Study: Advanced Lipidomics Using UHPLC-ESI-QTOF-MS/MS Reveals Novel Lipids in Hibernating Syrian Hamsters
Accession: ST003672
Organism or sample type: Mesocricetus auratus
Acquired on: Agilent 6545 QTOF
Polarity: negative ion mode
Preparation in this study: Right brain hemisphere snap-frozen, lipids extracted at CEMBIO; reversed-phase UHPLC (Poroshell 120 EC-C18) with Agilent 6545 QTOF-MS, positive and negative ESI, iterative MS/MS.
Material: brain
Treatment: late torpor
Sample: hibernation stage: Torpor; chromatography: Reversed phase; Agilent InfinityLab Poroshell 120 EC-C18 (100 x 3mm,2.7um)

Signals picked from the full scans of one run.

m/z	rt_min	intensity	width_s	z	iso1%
943.203	6.26	6.8e2	5	-	-
834.508	6.27	4.5e3	5	1	56
313.077	6.27	1.8e3	5	-	-
969.223	6.27	1.2e3	5	1	94
165.040	6.27	1.1e3	6	-	-
916.509	6.27	1.0e3	5	1	61
102.974	6.27	1.0e3	104	-	-
149.009	6.27	7.4e2	3	-	-
968.222	6.28	1.2e3	5	-	-
854.494	6.28	1.1e3	13	-	-
832.512	6.29	3.1e3	15	1	63
952.499	6.30	1.4e3	6	2	92
421.297	6.30	7.8e2	38	-	-
963.491	6.30	7.2e2	7	2	87
855.497	6.31	7.1e2	14	-	-
551.013	6.32	1.1e3	36	-	-
1008.526	6.34	7.3e2	5	-	-
986.543	6.35	8.8e2	7	1	45
912.574	6.35	1.4e3	5	1	59
943.488	6.36	1.2e3	7	-	-
904.542	6.37	2.6e3	6	1	61
931.495	6.38	4.2e3	13	2	101
1013.497	6.38	1.2e3	5	2	80
783.500	6.38	1.1e3	12	-	-
1054.999	6.39	8.1e2	6	2	65
942.486	6.40	2.5e3	6	2	92
782.496	6.40	2.1e3	14	-	-
779.591	6.40	1.0e3	6	1	43
287.993	6.42	6.7e2	34	-	-
760.492	6.43	1.3e3	7	1	47
171.138	6.43	9.4e2	4	-	-
859.533	6.43	8.1e2	6	1	56
1179.735	6.44	6.9e2	5	-	-
422.996	6.45	6.7e2	14	-	-
188.959	6.46	8.1e2	22	-	-
481.425	6.47	9.5e2	37	-	-
178.944	6.47	9.5e2	22	-	-
733.481	6.47	6.6e2	6	-	-
771.516	6.48	1.4e3	5	1	36
983.993	6.48	1.2e3	46	-	-
379.357	6.48	9.8e2	6	-	-
492.970	6.48	7.5e2	69	-	-
972.496	6.50	1.5e3	6	2	97
983.487	6.50	7.7e2	14	1	65
810.507	6.51	3.3e3	5	1	51
892.509	6.52	7.3e2	6	1	90
806.986	6.54	9.7e2	5	-	-
871.533	6.57	2.0e3	5	1	53
170.832	6.58	1.7e3	37	-	-
169.086	6.58	6.5e2	7	-	-
172.830	6.59	1.3e3	58	-	-
188.964	6.59	7.4e2	4	-	-
888.550	6.60	3.6e3	5	1	57
848.555	6.60	2.6e3	6	1	51
970.551	6.60	1.7e3	5	1	44
160.933	6.60	7.7e2	17	-	-
803.523	6.61	7.2e2	8	1	70
430.983	6.62	7.3e2	61	-	-
454.398	6.63	8.9e2	35	-	-
843.538	6.63	7.3e2	6	1	56
453.394	6.65	2.5e3	38	-	-
874.570	6.65	8.8e2	8	-	-
393.171	6.65	6.5e2	6	-	-
167.975	6.66	1.5e3	59	-	-
514.323	6.66	6.7e2	41	-	-
568.975	6.66	6.7e2	16	-	-
736.491	6.67	2.1e3	6	1	48
200.892	6.69	8.1e2	37	-	-
476.989	6.69	7.0e2	47	-	-
188.960	6.69	7.0e2	8	-	-
709.480	6.70	8.3e2	4	1	46
551.011	6.70	1.2e3	40	-	-
170.968	6.70	7.4e2	16	-	-
793.514	6.71	7.8e2	6	-	-
265.007	6.72	1.0e3	29	-	-
282.952	6.73	7.2e2	34	-	-
1039.925	6.74	7.0e2	52	-	-
869.552	6.75	9.0e2	6	-	-
101.002	6.75	7.7e2	62	-	-
438.323	6.75	7.5e2	39	-	-
786.507	6.76	1.6e3	7	1	55
188.959	6.76	8.4e2	11	-	-
809.517	6.78	3.1e3	7	1	42
146.008	6.79	7.7e2	7	-	-
824.555	6.80	2.7e3	6	1	48
859.533	6.80	1.1e3	7	-	-
359.030	6.80	7.4e2	40	-	-
119.946	6.80	6.7e2	29	-	-
760.493	6.81	1.0e3	6	-	-
403.357	6.82	8.6e2	6	-	-
116.972	6.83	1.5e3	35	-	-
833.563	6.83	7.4e2	8	-	-
886.552	6.84	6.7e2	13	-	-
832.560	6.85	1.4e3	6	-	-
780.525	6.86	8.4e2	6	-	-
185.944	6.87	8.8e2	30	-	-
228.938	6.88	2.0e3	45	-	-
885.548	6.90	1.1e3	8	-	-
779.522	6.90	1.2e3	6	-	-
142.019	6.90	1.1e3	41	-	-
468.281	6.91	1.8e3	14	-	-
635.007	6.91	8.2e2	26	-	-
237.080	6.91	6.8e2	8	-	-
917.535	6.92	1.3e3	9	-	-
858.575	6.92	9.3e2	6	-	-
102.964	6.93	1.5e3	51	-	-
837.542	6.93	1.5e3	9	-	-
551.031	6.95	6.8e2	7	-	-
999.538	6.95	8.1e2	8	1	58
991.551	6.95	7.6e2	6	1	65
486.972	6.97	7.3e2	46	-	-
1091.559	6.97	6.6e2	8	2	72
790.538	7.00	6.6e2	7	1	46
762.506	7.00	1.1e3	6	1	52
446.960	7.01	6.5e2	32	-	-
188.960	7.03	7.9e2	15	-	-
809.510	7.05	1.3e3	6	-	-
130.943	7.05	6.8e2	41	-	-
890.563	7.06	7.1e2	5	-	-
721.502	7.07	2.1e3	6	1	38
439.320	7.07	1.3e3	56	-	-
810.516	7.07	8.4e2	7	-	-
430.982	7.08	6.7e2	19	-	-
169.983	7.09	7.9e2	11	-	-
571.468	7.10	1.8e3	6	-	-
544.449	7.10	1.1e3	7	1	43
170.968	7.10	8.4e2	10	-	-
223.019	7.12	2.0e3	56	-	-
572.471	7.12	7.5e2	6	-	-
156.942	7.14	1.2e3	12	-	-
121.029	7.16	1.4e3	6	-	-
126.057	7.17	1.1e3	2	-	-
1007.589	7.17	1.0e3	7	1	54
199.170	7.17	9.7e2	4	-	-
468.413	7.17	9.0e2	34	-	-
396.315	7.17	7.4e2	8	-	-
312.298	7.17	6.8e2	6	-	-
1025.043	7.17	6.8e2	17	-	-
1089.591	7.17	6.6e2	7	1	45
408.283	7.18	1.4e3	49	-	-
699.478	7.18	9.2e2	8	1	58
495.441	7.18	7.9e2	21	-	-
843.583	7.19	3.0e3	7	1	47
529.461	7.19	1.7e3	20	1	38
403.264	7.19	1.0e3	21	1	35
925.587	7.20	1.7e3	7	1	63
1071.536	7.20	1.3e3	5	1	63
1075.545	7.20	9.0e2	5	1	62
970.555	7.20	8.8e2	5	-	-
1213.561	7.20	1.9e3	6	1	67
993.543	7.20	1.8e3	5	1	45
591.004	7.20	7.1e2	6	-	-
1131.557	7.21	4.4e3	5	1	49
511.349	7.21	3.8e3	196	-	-
829.520	7.21	1.3e3	8	1	57
911.523	7.21	9.1e2	7	1	65
681.322	7.21	7.6e2	5	-	-
134.894	7.22	1.0e3	12	-	-
943.509	7.22	8.6e2	6	1	55
859.516	7.24	1.5e3	11	1	51
393.373	7.24	1.5e3	8	-	-
821.536	7.25	3.2e3	5	1	46
326.187	7.25	2.3e3	14	-	-
309.172	7.25	1.4e3	17	-	-
120.923	7.25	8.5e2	5	-	-
507.354	7.25	4.6e3	8	1	41
293.176	7.25	4.4e3	52	-	-
659.466	7.25	1.7e3	3	1	42
521.367	7.25	1.7e3	11	-	-
810.527	7.25	1.4e3	8	1	48
933.547	7.25	1.0e3	4	1	48
533.359	7.25	9.8e2	6	1	46
452.355	7.25	8.2e2	5	-	-
928.549	7.25	6.8e2	9	1	50
151.995	7.26	3.3e3	84	-	-
319.231	7.26	3.2e3	8	1	21
119.924	7.26	3.0e3	5	-	-
127.054	7.26	2.3e3	63	-	-
1022.521	7.26	1.5e3	10	-	-
419.301	7.26	1.3e3	9	1	38
862.564	7.26	1.2e3	4	1	50
1226.508	7.26	1.1e3	9	-	-
846.547	7.26	1.0e3	8	-	-
1308.511	7.26	8.9e2	9	1	70
1208.464	7.26	8.5e2	7	-	-
818.533	7.26	7.7e2	5	-	-
979.507	7.26	6.8e2	21	-	-
535.339	7.26	6.6e2	11	-	-
1102.518	7.27	4.6e3	11	1	59
764.544	7.27	4.0e3	6	1	41
453.352	7.27	2.7e3	6	1	44
123.968	7.27	2.6e3	8	-	-
297.152	7.27	2.6e3	12	-	-
820.558	7.27	2.5e3	5	-	-
124.966	7.27	1.7e3	7	-	-
775.510	7.27	1.3e3	4	-	-
568.262	7.27	8.7e2	12	-	-
955.491	7.27	7.5e2	11	-	-
312.171	7.28	1.7e3	10	-	-
523.330	7.28	1.7e3	9	1	43
265.147	7.28	1.6e3	23	-	-
1044.457	7.28	1.4e3	7	1	63
1266.523	7.28	1.3e3	7	1	74
776.540	7.28	1.1e3	5	1	56
803.561	7.28	1.0e3	6	1	54
1126.461	7.28	1.0e3	10	1	60
536.336	7.28	7.0e2	7	-	-
1184.520	7.29	2.8e3	8	1	55
740.567	7.29	1.8e3	6	1	53
499.357	7.29	1.7e3	7	-	-
383.174	7.29	9.2e2	8	-	-
826.583	7.29	8.5e2	5	1	78
872.484	7.29	8.1e2	11	1	49
976.465	7.29	8.0e2	10	-	-
1209.465	7.29	7.1e2	6	-	-
278.187	7.30	1.9e3	9	-	-
581.394	7.30	1.7e3	15	1	34
878.491	7.30	1.6e3	14	-	-
896.501	7.30	1.5e3	11	1	44
954.488	7.30	1.2e3	14	-	-
941.519	7.30	1.1e3	15	-	-
775.611	7.30	7.6e2	16	-	-
559.353	7.30	7.1e2	10	-	-
341.199	7.30	7.0e2	10	-	-
205.159	7.30	6.9e2	9	-	-
732.268	7.30	1.7e3	15	1	30
922.521	7.30	1.4e3	16	-	-
710.286	7.30	1.2e3	13	-	-
978.504	7.30	9.0e2	11	-	-
837.538	7.31	3.7e3	12	-	-
942.523	7.31	1.2e3	12	1	54
814.271	7.31	1.0e3	13	1	50
792.289	7.31	1.0e3	10	-	-
496.363	7.32	1.3e3	13	-	-
892.486	7.32	1.1e3	14	1	50
879.495	7.32	1.1e3	11	-	-
221.154	7.32	8.6e2	14	-	-
940.519	7.33	2.8e3	13	-	-
960.494	7.33	1.3e3	15	1	50
914.468	7.33	1.2e3	16	1	56
650.265	7.33	1.2e3	15	-	-
911.563	7.33	1.1e3	7	1	61
628.284	7.33	8.9e2	13	-	-
941.489	7.33	8.9e2	17	-	-
759.498	7.33	8.6e2	10	-	-
522.369	7.33	6.8e2	14	-	-
497.359	7.34	2.4e3	13	-	-
498.361	7.34	1.3e3	12	-	-
832.547	7.35	1.7e3	6	1	47
512.352	7.35	1.3e3	45	1	29
1046.510	7.35	1.0e3	16	-	-
919.504	7.35	9.0e2	12	-	-
1128.513	7.35	7.8e2	8	1	60
782.494	7.36	3.6e3	14	1	48
865.501	7.36	1.1e3	12	-	-
946.501	7.36	9.1e2	16	-	-
1002.469	7.36	6.8e2	15	-	-
964.508	7.37	2.0e3	15	1	49
241.056	7.37	1.2e3	5	-	-
411.279	7.37	7.6e2	4	-	-
165.040	7.38	3.1e3	6	1	13
469.300	7.38	2.2e3	54	-	-
297.046	7.38	1.3e3	5	-	-
314.078	7.38	1.0e3	6	-	-
923.523	7.38	9.5e2	11	-	-
171.138	7.38	7.8e2	44	-	-
315.076	7.38	6.9e2	6	-	-
534.488	7.39	3.6e3	6	1	37
399.269	7.39	2.2e3	78	-	-
864.497	7.39	1.9e3	15	-	-
240.060	7.39	1.5e3	6	-	-
758.578	7.39	1.4e3	7	-	-
649.485	7.39	1.0e3	7	-	-
213.185	7.39	8.8e2	42	-	-
396.315	7.39	8.5e2	26	-	-
467.410	7.40	2.6e3	39	-	-
410.279	7.40	2.2e3	53	-	-
861.548	7.40	1.7e3	13	-	-
313.077	7.40	3.4e3	6	-	-
620.504	7.40	1.5e3	7	-	-
1110.583	7.40	1.2e3	8	1	61
149.009	7.40	1.1e3	7	-	-
623.489	7.40	8.2e2	6	-	-
1042.242	7.40	7.9e2	4	1	74
597.483	7.41	4.3e3	8	1	38
1028.581	7.41	2.5e3	7	1	61
648.481	7.41	2.5e3	7	-	-
570.465	7.41	1.9e3	6	1	35
394.317	7.41	9.0e2	29	-	-
294.179	7.41	9.0e2	19	-	-
297.279	7.42	1.0e3	9	-	-
890.572	7.42	8.2e2	6	-	-
905.453	7.42	7.6e2	5	-	-
622.487	7.43	1.6e3	9	-	-
770.512	7.43	1.0e3	6	-	-
621.507	7.43	7.1e2	6	-	-
773.532	7.44	4.2e3	8	1	45
1573.899	7.44	1.0e3	8	1	57
395.313	7.45	2.6e3	44	-	-
815.957	7.45	7.8e2	7	-	-
159.066	7.45	6.7e2	22	-	-
860.542	7.45	7.0e2	14	-	-
1572.898	7.47	1.2e3	7	-	-
1176.778	7.49	2.0e3	6	1	54
787.596	7.50	4.0e3	7	1	43
874.566	7.50	1.0e3	8	-	-
111.004	7.51	2.5e3	48	-	-
1175.775	7.51	2.4e3	6	-	-
955.568	7.51	1.3e3	7	-	-
869.599	7.51	1.2e3	6	1	43
653.498	7.51	8.2e2	42	-	-
879.533	7.51	6.6e2	6	-	-
821.532	7.52	7.2e2	9	1	64
1036.567	7.53	1.4e3	6	1	43
172.956	7.53	9.9e2	12	-	-
794.534	7.54	7.0e2	6	1	42
831.436	7.54	6.7e2	7	-	-
954.564	7.55	2.5e3	8	-	-
891.516	7.55	8.5e2	12	-	-
352.998	7.55	6.7e2	12	-	-
973.596	7.56	9.1e2	10	1	38
393.317	7.56	8.8e2	30	-	-
809.513	7.57	1.4e3	16	-	-
110.007	7.58	1.4e3	28	-	-
468.281	7.59	3.4e3	8	-	-
808.510	7.60	3.1e3	15	-	-
972.592	7.60	1.3e3	10	-	-
972.515	7.60	8.6e2	13	-	-
848.495	7.60	7.4e2	9	-	-
920.539	7.60	9.9e2	8	1	59
1010.522	7.60	6.7e2	9	-	-
1008.515	7.61	3.1e3	8	-	-
820.465	7.61	1.3e3	6	1	50
698.286	7.61	1.1e3	7	1	33
952.507	7.61	1.1e3	8	1	49
860.485	7.61	7.9e2	9	1	54
942.505	7.61	7.8e2	10	-	-
870.505	7.62	2.4e3	7	1	52
1090.517	7.62	1.7e3	8	1	55
1548.003	7.62	7.7e2	4	1	96
1526.020	7.62	7.5e2	5	1	107
638.265	7.63	1.7e3	8	1	35
890.513	7.63	1.4e3	15	-	-
884.502	7.63	1.2e3	6	1	34
556.262	7.63	9.7e2	9	1	42
966.506	7.63	8.5e2	9	1	66
341.268	7.63	7.8e2	18	-	-
1172.519	7.63	7.6e2	7	1	57
869.508	7.63	7.6e2	5	-	-
720.267	7.63	6.8e2	8	-	-
847.492	7.64	1.8e3	7	-	-
866.492	7.64	1.1e3	6	1	60
616.283	7.64	9.4e2	7	-	-
808.545	7.65	1.9e3	8	1	58
1009.519	7.65	1.9e3	7	-	-
908.466	7.65	8.0e2	9	1	61
780.289	7.65	7.9e2	9	-	-
411.276	7.65	8.1e2	54	-	-
113.023	7.66	7.0e2	19	-	-
996.515	7.70	6.8e2	21	-	-
833.513	7.70	1.3e3	16	-	-
812.534	7.70	1.2e3	19	-	-
933.577	7.71	7.8e2	6	1	53
777.467	7.71	7.6e2	8	-	-
784.593	7.72	1.3e3	7	1	53
1168.586	7.73	8.2e2	9	1	76
199.097	7.73	8.1e2	3	-	-
915.516	7.73	6.6e2	17	-	-
1004.580	7.74	3.8e3	8	1	65
688.491	7.74	3.1e3	7	1	44
932.573	7.74	1.7e3	7	-	-
661.480	7.74	8.2e2	6	1	64
944.559	7.74	7.8e2	8	1	55
948.574	7.74	7.3e2	8	1	69
1086.583	7.75	1.7e3	9	1	63
770.498	7.75	8.5e2	6	1	45
832.510	7.75	2.3e3	18	-	-
620.525	7.75	2.2e3	8	1	38
811.531	7.76	3.4e3	17	-	-
881.453	7.76	9.8e2	8	-	-
746.511	7.78	1.3e3	9	-	-
455.278	7.78	9.2e2	58	-	-
150.999	7.78	8.6e2	11	-	-
958.588	7.79	1.2e3	7	1	51
873.506	7.79	7.6e2	9	-	-
747.515	7.80	8.9e2	8	-	-
1116.533	7.80	8.9e2	8	-	-
171.102	7.81	1.4e3	47	-	-
1034.531	7.81	1.3e3	10	1	64
896.519	7.81	1.1e3	8	-	-
382.376	7.82	2.5e3	33	-	-
914.512	7.82	1.3e3	17	-	-
952.528	7.83	2.7e3	9	1	54
614.536	7.83	1.1e3	5	1	39
763.597	7.83	8.8e2	7	-	-
102.974	7.84	7.6e2	28	-	-
887.564	7.87	7.9e2	9	1	80
170.832	7.89	7.2e2	5	-	-
582.509	7.90	1.4e3	7	1	56
132.922	7.90	1.1e3	22	-	-
